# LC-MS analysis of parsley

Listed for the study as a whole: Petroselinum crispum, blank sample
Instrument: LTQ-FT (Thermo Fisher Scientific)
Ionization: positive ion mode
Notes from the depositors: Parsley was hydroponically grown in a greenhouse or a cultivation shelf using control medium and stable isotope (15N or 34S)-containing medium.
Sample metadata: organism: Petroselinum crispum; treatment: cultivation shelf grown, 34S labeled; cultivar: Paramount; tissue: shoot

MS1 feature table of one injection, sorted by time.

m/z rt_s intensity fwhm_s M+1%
402.1776 2607 3.1e4 18 14
605.1747 2607 2.0e4 16 21
713.2335 2607 1.8e4 16 24
503.1933 2611 1.1e5 16 16
701.1981 2611 5.5e4 14 20
536.1361 2611 2.5e4 14 33
545.6763 2611 1.8e4 11 53
764.2441 2614 7.1e4 11 19
377.1821 2616 3.4e4 16 13
509.2255 2616 2.6e4 13 16
432.2038 2616 1.6e4 11 -
467.2870 2618 4.6e4 11 10
435.1306 2618 1.7e4 14 14
699.2686 2620 5.8e4 23 23
689.1632 2620 1.7e4 14 23
637.1437 2620 1.6e4 16 26
859.4226 2620 1.6e4 9 29
518.1991 2623 9.8e4 23 16
581.1527 2623 8.2e4 12 19
539.3452 2623 5.5e4 21 18
458.1776 2625 5.7e4 14 9
667.1541 2625 3.2e4 17 22
611.1641 2625 1.7e4 17 27
611.2363 2627 6.3e4 30 17
503.2507 2630 6.0e4 14 -
513.2566 2630 4.9e4 16 12
367.6196 2630 4.0e4 14 -
757.2016 2630 3.8e4 12 25
696.3897 2630 3.2e4 10 58
797.1820 2632 4.4e4 14 26
709.2755 2632 2.0e4 16 26
691.2650 2632 2.0e4 16 24
711.2910 2635 9.1e4 19 21
776.2444 2635 3.3e4 12 -
482.2618 2635 2.4e4 16 -
574.2527 2635 1.5e4 16 30
697.1647 2637 6.7e4 16 17
474.1725 2637 4.5e4 16 12
814.2169 2637 3.8e4 14 -
511.1472 2637 2.9e4 19 17
588.2892 2637 2.1e4 12 14
571.2630 2637 1.6e4 16 16
476.1879 2639 1.1e5 14 8
659.1853 2639 8.9e4 16 19
641.1750 2639 1.7e4 16 20
677.1958 2642 8.0e4 19 20
479.1052 2642 7.3e4 19 9
715.1524 2642 3.4e4 19 18
457.1490 2642 3.0e4 19 11
464.2509 2642 2.9e4 19 13
617.2639 2642 2.7e4 16 25
383.1716 2642 2.6e4 21 14
503.1926 2642 2.4e4 23 -
472.2410 2642 2.2e4 14 12
538.1428 2642 2.1e4 16 15
449.1098 2642 1.8e4 14 11
393.1197 2642 1.6e4 21 -
401.1820 2644 1.3e5 21 12
478.1575 2644 7.3e4 18 11
633.2424 2644 4.3e4 16 17
499.0873 2644 2.1e4 21 18
429.1410 2644 1.8e4 18 14
725.1610 2644 1.6e4 21 25
615.2680 2644 1.6e4 14 21
465.1048 2646 6.7e4 16 8
635.2743 2646 4.2e4 21 17
506.2258 2648 6.3e4 14 13
377.1458 2648 2.1e4 14 -
274.1294 2648 1.9e4 14 -
482.2256 2651 4.1e4 14 10
460.1933 2651 3.4e4 9 12
817.2242 2653 7.9e4 14 24
333.1921 2653 2.1e4 14 -
488.2154 2653 2.1e4 11 13
550.3248 2658 1.4e5 14 19
543.2231 2658 4.8e4 14 20
457.2453 2658 4.0e4 16 13
699.3840 2660 4.2e4 30 22
537.3299 2660 1.7e4 16 -
475.2197 2662 4.5e4 21 11
476.2147 2662 3.6e4 14 14
434.2039 2662 1.9e4 16 11
605.1899 2662 1.7e4 18 23
683.2961 2664 4.1e4 14 26
776.2447 2664 3.5e4 12 26
367.1613 2664 2.7e4 16 10
384.1880 2664 2.4e4 16 14
685.4048 2669 4.0e4 14 19
810.4388 2671 1.8e4 9 -
435.1646 2671 1.8e4 12 -
271.0610 2674 6.0e4 14 11
611.1642 2674 4.2e4 16 16
653.1853 2674 1.8e4 16 20
567.1737 2676 8.6e4 16 16
695.2961 2676 7.5e4 25 22
409.1511 2676 6.9e4 14 12
701.4002 2676 2.0e4 11 30
427.1619 2678 4.6e4 16 9
569.1895 2678 2.1e4 14 -
520.2054 2678 1.6e4 14 21
450.1990 2681 6.7e4 16 10
452.1211 2681 2.9e4 16 12
415.1615 2683 5.8e4 11 14
508.0563 2683 3.9e4 13 -
513.2571 2683 3.1e4 13 22
473.2041 2683 1.8e4 24 18
451.0657 2685 1.3e5 21 9
290.0880 2685 9.2e4 9 8
395.0990 2685 4.6e4 23 16
879.1339 2685 3.0e4 13 30
435.0919 2685 2.6e4 27 17
849.1722 2685 2.6e4 15 33
878.1268 2685 1.6e4 15 -
538.1428 2687 1.2e5 15 14
461.0945 2687 9.5e4 15 11
515.1268 2687 5.1e4 13 10
231.0506 2687 4.0e4 21 -
377.0878 2687 3.5e4 13 16
663.2176 2687 1.6e4 13 30
443.0842 2687 1.5e4 17 -
289.0927 2689 1.1e5 6 9
745.1722 2689 3.8e4 13 21
377.0884 2689 3.8e4 21 14
724.2343 2689 2.8e4 19 28
937.1745 2691 6.1e4 21 23
936.1695 2691 4.6e4 23 -
907.2151 2691 3.6e4 19 -
739.2707 2691 2.3e4 13 36
797.2554 2691 1.7e4 13 36
555.1423 2691 1.5e4 19 -
271.0820 2694 1.2e5 10 -
573.1689 2694 8.5e4 15 15
519.1368 2694 7.9e4 15 11
803.2142 2694 3.9e4 17 32
615.2682 2694 1.7e4 17 29
514.1946 2694 1.5e4 19 28
537.1477 2696 1.2e5 17 -
325.1142 2696 9.0e4 19 7
493.1339 2696 6.1e4 19 15
631.2117 2696 5.8e4 15 15
595.1900 2696 4.4e4 15 -
577.1796 2696 3.1e4 15 22
995.2178 2696 2.8e4 16 36
994.2110 2696 2.5e4 16 -
861.2575 2696 2.3e4 15 34
530.2626 2696 2.0e4 15 -
502.1947 2696 1.7e4 23 -
958.3252 2698 9.7e4 16 29
651.1595 2698 9.1e4 10 16
535.1111 2698 5.6e4 12 18
471.1399 2698 4.3e4 21 22
409.1511 2700 7.9e4 12 12
364.2346 2700 2.5e4 16 -
347.1252 2700 1.7e4 14 -
523.3509 2700 1.6e4 14 31
436.2201 2702 2.2e4 16 -
525.0723 2702 1.7e4 21 -
271.0611 2706 5.9e4 6 -
433.1161 2706 3.3e4 26 -
559.1859 2706 2.0e4 12 -
113.0337 2706 1.6e4 6 -
581.5275 2706 1.5e4 18 -
415.1625 2708 5.1e4 14 -
434.1767 2708 3.6e4 16 -
727.1788 2708 3.1e4 12 33
699.2733 2708 2.2e4 18 -
1171.3793 2710 2.8e4 16 64
565.0071 2712 3.9e4 8 28
565.1118 2712 2.7e4 28 27
282.8330 2714 1.9e4 24 -
962.2378 2714 1.7e4 54 -
565.0722 2714 1.6e4 24 -
561.1937 2714 1.5e4 37 -
566.1753 2716 9.1e4 19 18
1129.2573 2716 4.7e4 24 74
697.2067 2716 4.5e4 20 29
557.2150 2716 4.2e4 14 24
573.3231 2716 4.2e4 18 30
557.1995 2716 2.1e4 14 -
573.3402 2716 2.0e4 12 58
964.8189 2716 1.9e4 54 -
562.9502 2716 1.8e4 56 -
1130.1641 2716 1.8e4 22 110
526.1491 2716 1.6e4 30 -
557.2543 2718 4.9e4 18 -
569.2100 2718 3.9e4 20 45
561.1564 2718 3.8e4 20 -
557.2433 2718 3.8e4 20 14
573.3271 2718 3.2e4 16 38
188.2775 2718 2.1e4 10 -
614.2300 2718 1.9e4 24 43
226.1883 2718 1.8e4 8 -
562.7970 2718 1.8e4 26 27
613.8422 2718 1.8e4 22 -
581.5367 2718 1.7e4 49 -
225.8674 2718 1.6e4 8 -
552.4622 2718 1.6e4 47 -
564.1536 2720 1.1e5 10 -
561.1720 2720 9.3e4 12 11
569.1955 2720 8.4e4 20 11
113.0340 2720 8.1e4 20 -
188.5007 2720 7.9e4 8 -
1125.3255 2720 6.5e4 8 -
377.3272 2720 6.5e4 8 -
188.2780 2720 5.9e4 8 37
113.0742 2720 5.7e4 8 -
573.3093 2720 5.4e4 10 23
188.6124 2720 5.4e4 8 -
557.2295 2720 5.3e4 18 22
125.6310 2720 5.3e4 8 -
563.1553 2720 5.2e4 10 -
161.4962 2720 5.0e4 8 -
565.0094 2720 4.9e4 12 -
573.2774 2720 4.8e4 18 -
565.3008 2720 4.6e4 22 24
226.0682 2720 4.6e4 8 -
561.1851 2720 4.6e4 24 -
113.1143 2720 4.6e4 8 -
226.2288 2720 4.3e4 8 -
569.1796 2720 4.2e4 24 -
1126.3146 2720 4.1e4 6 -
377.2161 2720 4.1e4 6 31
282.4627 2720 4.0e4 8 -
282.5251 2720 3.8e4 6 -
161.6602 2720 3.8e4 8 -
562.1622 2720 3.7e4 14 59
1137.3866 2720 3.7e4 8 64
1121.3607 2720 3.6e4 6 -
282.7760 2720 3.5e4 8 -
573.2944 2720 3.4e4 20 -
565.4030 2720 3.4e4 8 -
376.3242 2720 3.3e4 8 -
102.7994 2720 3.3e4 8 -
671.2637 2720 3.3e4 16 23
161.5577 2720 3.2e4 6 -
125.5938 2720 3.2e4 8 -
564.9064 2720 3.2e4 8 36
125.5319 2720 3.2e4 8 -
225.9077 2720 3.2e4 6 -
282.7137 2720 3.1e4 8 -
161.4143 2720 3.1e4 6 -
566.4105 2720 3.1e4 6 -
282.6394 2720 3.1e4 6 -
141.2780 2720 3.0e4 6 -
161.4759 2720 3.0e4 6 -
282.9531 2720 3.0e4 8 -
141.3407 2720 3.0e4 8 -
282.8906 2720 3.0e4 6 -
282.7017 2720 3.0e4 6 -
112.9939 2720 2.9e4 8 -
282.2745 2720 2.9e4 6 -
141.3251 2720 2.9e4 6 -
1122.3456 2720 2.8e4 17 -
102.7662 2720 2.8e4 6 -
188.5285 2720 2.8e4 8 -
282.2124 2720 2.8e4 6 -
141.3550 2720 2.5e4 10 -
188.1665 2720 2.4e4 10 -
564.4010 2720 2.4e4 6 50
225.7077 2720 2.4e4 6 -
113.1546 2720 2.4e4 6 -
375.9901 2720 2.4e4 6 45
376.6679 2720 2.3e4 22 -
573.2620 2720 2.3e4 22 -
125.6930 2720 2.3e4 6 -
1135.2634 2720 2.3e4 6 -
557.2735 2720 2.2e4 20 -
565.0997 2720 2.2e4 26 25
565.0914 2720 2.1e4 22 25
567.5323 2720 2.1e4 26 -
141.3540 2720 2.1e4 6 -
1127.2230 2720 2.0e4 10 -
226.2655 2720 2.0e4 8 -
376.2227 2720 2.0e4 8 -
282.3277 2720 2.0e4 10 -
283.1422 2720 1.9e4 6 -
161.4566 2720 1.9e4 8 -
226.3484 2720 1.9e4 6 -
125.5442 2720 1.9e4 6 -
161.7424 2720 1.8e4 6 -
377.7709 2720 1.8e4 6 -
613.8527 2720 1.8e4 16 -
226.5108 2720 1.7e4 10 -
1121.3874 2720 1.6e4 6 -
581.5476 2720 1.6e4 14 -
141.4321 2720 1.5e4 6 -
565.0801 2720 1.5e4 24 73
1129.2332 2724 5.9e4 16 45
557.2609 2724 3.7e4 20 -
510.2957 2724 2.4e4 12 -
1130.3759 2726 1.8e4 24 25
416.2676 2728 4.9e4 12 17
713.3124 2728 4.3e4 12 28
475.2211 2732 2.9e4 17 17
681.1741 2732 2.9e4 17 30
388.1995 2732 2.7e4 15 14
565.0090 2732 1.8e4 9 -
981.3392 2732 1.7e4 15 49
725.1642 2734 9.8e4 13 24
360.1675 2734 5.5e4 13 11
434.2051 2734 2.7e4 15 19
474.2005 2734 2.6e4 24 26
609.2238 2734 2.2e4 16 -
675.2744 2734 1.6e4 13 25
993.2994 2737 9.5e4 16 29
611.2387 2737 5.7e4 14 28
411.1310 2739 1.1e5 18 12
873.2176 2739 8.3e4 14 23
1163.3640 2739 2.3e4 14 -
393.1204 2739 1.9e4 11 -
261.1133 2739 1.5e4 14 -
616.2286 2742 6.3e4 12 15
803.2460 2742 4.7e4 12 20
467.0981 2742 3.2e4 18 15
783.2050 2744 5.6e4 20 26
657.2649 2744 4.8e4 18 17
771.4072 2744 4.1e4 13 24
674.2922 2744 2.9e4 15 18
429.1315 2744 1.5e4 14 -
503.3245 2746 1.9e4 15 18
883.2577 2748 1.0e5 13 19
307.1036 2748 3.4e4 6 -
450.1134 2748 2.8e4 6 -
693.2815 2750 8.2e4 15 19
538.2217 2750 3.4e4 15 19
436.1939 2750 3.0e4 13 17
301.0719 2752 7.7e4 11 7
513.2577 2752 1.8e4 15 -
595.1486 2754 1.2e5 16 -
598.1781 2754 6.3e4 16 -
307.1036 2754 5.3e4 11 8
346.1302 2754 4.0e4 14 15
562.2168 2757 1.6e4 13 26
699.3852 2759 5.7e4 14 22
542.2170 2759 1.9e4 16 24
589.1954 2761 3.3e4 16 21
388.1623 2761 2.8e4 9 -
488.1794 2761 2.0e4 22 19
354.1775 2761 1.6e4 16 -
565.1447 2764 2.2e4 18 32
903.2274 2766 8.4e4 11 22
398.2194 2766 2.8e4 16 17
417.1780 2766 1.7e4 24 15
845.4464 2768 4.5e4 17 27
813.2161 2768 4.1e4 13 21
508.2424 2768 1.9e4 11 20
664.0788 2773 2.2e4 8 -
690.1202 2777 1.8e4 21 -
595.3255 2779 1.9e4 21 28
727.2176 2779 1.6e4 15 42
596.1877 2781 3.5e4 23 -
119.0363 2781 2.3e4 17 -
502.2903 2781 2.0e4 15 19
428.2160 2781 2.0e4 15 -
1189.2439 2783 5.3e4 15 37
595.0024 2783 2.1e4 21 27
418.2820 2794 1.2e5 13 15
523.3516 2794 3.1e4 24 21
598.1878 2794 2.7e4 8 14
492.2475 2794 2.1e4 24 -
510.2575 2794 1.9e4 15 21
635.2757 2796 4.4e4 26 20
339.0938 2798 1.6e4 20 -
618.2679 2800 1.2e5 11 20
729.2808 2800 1.8e4 15 38
477.1418 2802 6.4e4 20 11
508.2418 2802 2.8e4 13 17
509.1321 2802 2.3e4 29 17
737.2348 2805 2.7e4 14 26
476.2516 2807 2.5e4 18 21
609.3522 2807 2.2e4 16 20
907.2584 2807 2.0e4 11 28
566.3203 2807 1.6e4 16 35
841.2467 2809 3.3e4 14 31
785.2713 2809 2.2e4 16 28
845.4450 2812 5.8e4 14 24
679.2659 2812 2.2e4 18 26
479.1208 2814 9.0e4 14 10
395.1928 2816 5.4e4 16 9
793.2611 2816 2.1e4 14 25
769.3904 2816 1.9e4 20 26
451.0890 2818 1.3e5 18 12
525.3658 2818 8.9e4 16 16
1059.3063 2818 4.4e4 11 33
667.1543 2821 8.3e4 32 -
578.4083 2821 2.4e4 11 26
566.1616 2823 1.2e5 49 -
823.2709 2823 6.4e4 11 27
375.1566 2823 4.7e4 16 12
434.2037 2827 9.4e4 16 9
399.1667 2827 4.6e4 16 14
455.1337 2827 2.6e4 14 -
723.1445 2830 7.4e4 14 23
717.2583 2834 5.4e4 11 29
701.2845 2834 5.3e4 11 23
693.2817 2834 4.3e4 16 20
464.2515 2834 4.3e4 14 16
522.2272 2836 2.2e4 15 -
680.2784 2836 1.6e4 11 -
681.1718 2839 9.4e4 13 17
